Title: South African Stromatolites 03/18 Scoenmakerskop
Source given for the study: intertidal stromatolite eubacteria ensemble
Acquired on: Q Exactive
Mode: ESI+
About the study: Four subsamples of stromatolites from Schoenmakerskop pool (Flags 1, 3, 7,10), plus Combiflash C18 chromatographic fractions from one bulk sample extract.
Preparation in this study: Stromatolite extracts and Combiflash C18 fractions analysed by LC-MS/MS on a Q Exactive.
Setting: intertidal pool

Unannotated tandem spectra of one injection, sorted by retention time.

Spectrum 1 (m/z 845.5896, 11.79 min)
# strong
421.2390, 494.2677, 566.2890, 567.2968, 845.5938
# weak
449.2704, 479.2457, 493.2598

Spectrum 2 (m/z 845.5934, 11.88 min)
# strong
421.2382, 494.2677, 566.2891, 567.2968, 845.5929
# weak
479.2449, 493.2574

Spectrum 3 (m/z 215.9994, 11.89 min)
# strong
87.9771, 173.9888
# weak
123.0803, 175.0349

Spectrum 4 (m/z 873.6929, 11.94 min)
# strong
97.1014, 269.2478, 595.4666, 873.6976
# weak
81.0702, 83.0856, 85.0654, 91.9044, 95.0854, 111.1169, 121.1012, 185.1904, 274.2072, 285.2065, 573.4913, 617.4543, 628.6592, 796.8229

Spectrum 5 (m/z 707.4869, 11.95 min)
# strong
496.2679, 608.3978, 639.4950
# weak
91.9062, 439.2049, 440.2062, 552.3295, 664.4533

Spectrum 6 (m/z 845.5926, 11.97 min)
# strong
421.2393, 566.2895, 567.2969, 845.5931
# weak
479.2439, 493.2590, 494.2674

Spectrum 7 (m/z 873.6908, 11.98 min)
# strong
97.1014, 269.2478, 595.4708, 873.6970
# weak
81.0704, 83.0858, 91.9038, 93.0701, 95.0857, 111.1169, 185.1898, 202.0719, 270.2519, 285.2072, 286.2110, 555.2919, 617.4487

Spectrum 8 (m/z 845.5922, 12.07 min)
# strong
421.2391, 566.2888, 567.2969, 845.5936
# weak
479.2444, 493.2626, 494.2664

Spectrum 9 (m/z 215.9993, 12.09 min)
# strong
87.9771, 173.9888

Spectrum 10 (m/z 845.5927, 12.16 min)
# strong
421.2391, 566.2885, 567.2970, 845.5929
# weak
479.2446, 493.2622, 494.2671

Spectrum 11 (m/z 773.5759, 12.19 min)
# strong
377.2308, 495.2756, 773.5755
# weak
91.9055, 407.2208, 421.2397, 466.2377, 494.2669

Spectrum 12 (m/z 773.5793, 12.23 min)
# strong
377.2302, 494.2659, 495.2758, 773.5749
# weak
91.9038, 407.2227
